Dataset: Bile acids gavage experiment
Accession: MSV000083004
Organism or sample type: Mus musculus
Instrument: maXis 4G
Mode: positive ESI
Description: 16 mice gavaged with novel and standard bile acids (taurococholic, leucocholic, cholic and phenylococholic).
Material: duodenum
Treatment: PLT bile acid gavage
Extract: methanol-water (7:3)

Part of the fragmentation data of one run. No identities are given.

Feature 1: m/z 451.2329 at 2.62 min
mz 102.061 intens 13; mz 110.075 intens 16; mz 129.106 intens 64; mz 130.090 intens 20; mz 136.075 intens 17; mz 147.115 intens 22; mz 156.075 intens 12; mz 161.094 intens 26; mz 171.077 intens 37; mz 173.093 intens 14; mz 183.114 intens 13; mz 185.166 intens 26; mz 187.071 intens 16; mz 187.108 intens 23; mz 189.088 intens 30; mz 197.129 intens 37; mz 209.090 intens 14; mz 213.127 intens 15; mz 216.121 intens 28; mz 226.115 intens 13; mz 231.095 intens 17; mz 243.133 intens 64; mz 244.131 intens 25; mz 261.147 intens 13; mz 279.134 intens 100; mz 280.135 intens 24; mz 300.118 intens 26; mz 431.216 intens 13

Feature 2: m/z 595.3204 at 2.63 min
mz 129.106 intens 26; mz 136.067 intens 20; mz 147.078 intens 24; mz 147.114 intens 16; mz 152.063 intens 12; mz 156.077 intens 15; mz 185.165 intens 100; mz 201.126 intens 15; mz 213.164 intens 43; mz 214.165 intens 12; mz 216.093 intens 12; mz 229.104 intens 12; mz 231.098 intens 22; mz 244.131 intens 13; mz 244.168 intens 16; mz 245.078 intens 12; mz 249.126 intens 12; mz 260.120 intens 20; mz 269.163 intens 12; mz 279.134 intens 19; mz 280.136 intens 13; mz 297.153 intens 14; mz 355.195 intens 12; mz 366.208 intens 12; mz 592.287 intens 12; mz 593.298 intens 13; mz 593.331 intens 15; mz 595.318 intens 56

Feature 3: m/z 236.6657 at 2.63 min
mz 84.051 intens 17; mz 84.087 intens 60; mz 86.101 intens 55; mz 95.065 intens 9; mz 103.061 intens 11; mz 110.076 intens 54; mz 115.089 intens 8; mz 116.075 intens 23; mz 120.083 intens 55; mz 123.986 intens 7; mz 129.106 intens 15; mz 130.071 intens 11; mz 130.099 intens 51; mz 131.098 intens 10; mz 132.083 intens 7; mz 135.078 intens 7; mz 139.092 intens 11; mz 141.107 intens 8; mz 144.067 intens 7; mz 147.116 intens 10; mz 156.113 intens 22; mz 158.094 intens 40; mz 175.120 intens 100; mz 176.123 intens 7; mz 180.058 intens 7; mz 189.025 intens 7; mz 213.056 intens 7; mz 234.959 intens 10

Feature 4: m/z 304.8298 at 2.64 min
mz 84.050 intens 13; mz 84.086 intens 40; mz 86.102 intens 17; mz 102.059 intens 11; mz 110.075 intens 100; mz 116.076 intens 10; mz 120.083 intens 13; mz 129.105 intens 46; mz 130.089 intens 34; mz 136.080 intens 11; mz 147.115 intens 25; mz 156.079 intens 15; mz 157.100 intens 13; mz 159.079 intens 20; mz 164.118 intens 16; mz 166.062 intens 38; mz 175.121 intens 20; mz 178.131 intens 10; mz 203.100 intens 11; mz 209.140 intens 17; mz 220.110 intens 26; mz 223.155 intens 21; mz 237.135 intens 45; mz 251.148 intens 21; mz 255.144 intens 12; mz 258.146 intens 13; mz 272.175 intens 10; mz 276.153 intens 12

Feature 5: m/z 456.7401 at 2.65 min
mz 86.102 intens 16; mz 102.059 intens 33; mz 110.073 intens 28; mz 129.105 intens 62; mz 130.053 intens 15; mz 130.089 intens 21; mz 147.078 intens 41; mz 147.116 intens 24; mz 164.118 intens 15; mz 166.064 intens 32; mz 173.094 intens 16; mz 185.166 intens 21; mz 187.111 intens 43; mz 197.133 intens 25; mz 203.104 intens 18; mz 209.140 intens 27; mz 215.140 intens 35; mz 217.085 intens 15; mz 220.109 intens 32; mz 227.103 intens 28; mz 237.136 intens 53; mz 243.134 intens 15; mz 244.129 intens 100; mz 245.130 intens 16; mz 251.149 intens 19; mz 258.145 intens 28; mz 373.171 intens 42; mz 421.197 intens 19

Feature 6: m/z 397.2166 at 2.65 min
mz 84.086 intens 15; mz 86.102 intens 15; mz 110.075 intens 32; mz 116.073 intens 15; mz 120.084 intens 97; mz 129.105 intens 46; mz 136.078 intens 20; mz 141.072 intens 16; mz 143.119 intens 21; mz 145.099 intens 13; mz 147.113 intens 17; mz 156.080 intens 34; mz 173.091 intens 13; mz 185.096 intens 16; mz 185.166 intens 39; mz 187.108 intens 100; mz 202.083 intens 14; mz 209.098 intens 19; mz 215.139 intens 19; mz 216.122 intens 31; mz 223.154 intens 15; mz 231.096 intens 18; mz 233.153 intens 13; mz 237.125 intens 17; mz 243.105 intens 29; mz 244.129 intens 19; mz 249.123 intens 28; mz 298.101 intens 50

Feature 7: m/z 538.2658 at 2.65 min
mz 102.059 intens 41; mz 110.074 intens 32; mz 120.083 intens 24; mz 129.105 intens 100; mz 130.091 intens 29; mz 133.064 intens 89; mz 147.115 intens 90; mz 148.059 intens 27; mz 156.080 intens 30; mz 173.098 intens 31; mz 180.102 intens 24; mz 187.108 intens 29; mz 216.125 intens 32; mz 217.083 intens 30; mz 220.108 intens 23; mz 226.154 intens 31; mz 229.117 intens 46; mz 231.093 intens 24; mz 244.092 intens 66; mz 251.152 intens 38; mz 262.107 intens 39; mz 276.153 intens 30; mz 287.150 intens 28; mz 347.192 intens 42; mz 495.748 intens 37; mz 502.221 intens 29; mz 510.760 intens 32; mz 536.298 intens 27

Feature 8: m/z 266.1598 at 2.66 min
mz 84.086 intens 61; mz 86.102 intens 18; mz 87.098 intens 5; mz 91.059 intens 6; mz 110.075 intens 38; mz 111.082 intens 5; mz 111.098 intens 7; mz 112.091 intens 7; mz 115.093 intens 6; mz 120.083 intens 25; mz 129.106 intens 100; mz 130.088 intens 9; mz 130.105 intens 8; mz 136.080 intens 12; mz 139.090 intens 8; mz 143.121 intens 24; mz 147.115 intens 12; mz 169.097 intens 6; mz 175.117 intens 8; mz 178.132 intens 5; mz 181.104 intens 5; mz 184.111 intens 19; mz 209.092 intens 16; mz 221.102 intens 7; mz 226.119 intens 11; mz 229.152 intens 6; mz 258.147 intens 6; mz 262.142 intens 8

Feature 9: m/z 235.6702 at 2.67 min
mz 84.087 intens 17; mz 86.102 intens 19; mz 103.060 intens 11; mz 110.075 intens 24; mz 112.089 intens 5; mz 120.085 intens 100; mz 121.087 intens 19; mz 129.105 intens 16; mz 130.090 intens 16; mz 138.069 intens 4; mz 147.115 intens 6; mz 157.098 intens 6; mz 157.141 intens 5; mz 159.095 intens 5; mz 169.094 intens 5; mz 173.129 intens 5; mz 175.122 intens 24; mz 184.969 intens 5; mz 185.025 intens 6; mz 187.147 intens 5; mz 223.158 intens 6; mz 226.154 intens 4

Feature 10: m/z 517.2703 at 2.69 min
mz 102.059 intens 13; mz 110.076 intens 23; mz 129.104 intens 29; mz 147.115 intens 18; mz 171.112 intens 15; mz 187.079 intens 12; mz 187.108 intens 100; mz 188.112 intens 11; mz 201.089 intens 13; mz 201.125 intens 13; mz 203.101 intens 27; mz 213.122 intens 14; mz 215.139 intens 84; mz 216.100 intens 19; mz 216.144 intens 14; mz 217.122 intens 18; mz 227.105 intens 11; mz 231.097 intens 16; mz 240.132 intens 19; mz 243.133 intens 18; mz 244.127 intens 23; mz 244.166 intens 18; mz 258.109 intens 17; mz 260.159 intens 13; mz 278.149 intens 19; mz 302.097 intens 14; mz 515.283 intens 11; mz 517.277 intens 23

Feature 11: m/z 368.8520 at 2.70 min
mz 86.099 intens 36; mz 101.076 intens 27; mz 110.074 intens 68; mz 120.085 intens 72; mz 129.106 intens 58; mz 130.054 intens 26; mz 130.089 intens 22; mz 136.076 intens 66; mz 147.115 intens 32; mz 155.121 intens 21; mz 156.079 intens 41; mz 159.078 intens 26; mz 169.136 intens 26; mz 175.121 intens 100; mz 183.116 intens 25; mz 184.106 intens 22; mz 195.090 intens 23; mz 197.129 intens 27; mz 199.072 intens 24; mz 201.126 intens 25; mz 213.129 intens 21; mz 226.123 intens 28; mz 229.160 intens 23; mz 240.136 intens 27; mz 244.169 intens 33; mz 255.142 intens 27; mz 258.143 intens 22; mz 272.167 intens 40

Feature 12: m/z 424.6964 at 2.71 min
mz 102.062 intens 21; mz 110.075 intens 19; mz 120.084 intens 100; mz 121.089 intens 27; mz 129.106 intens 46; mz 130.056 intens 12; mz 136.081 intens 16; mz 169.098 intens 12; mz 175.122 intens 18; mz 185.107 intens 12; mz 191.117 intens 44; mz 196.136 intens 19; mz 200.131 intens 12; mz 201.126 intens 21; mz 228.068 intens 16; mz 230.134 intens 34; mz 237.135 intens 13; mz 251.148 intens 15; mz 255.147 intens 36; mz 256.144 intens 12; mz 272.168 intens 29; mz 341.151 intens 62; mz 343.168 intens 12; mz 343.208 intens 38; mz 371.163 intens 18; mz 373.171 intens 21; mz 389.174 intens 31; mz 405.173 intens 13
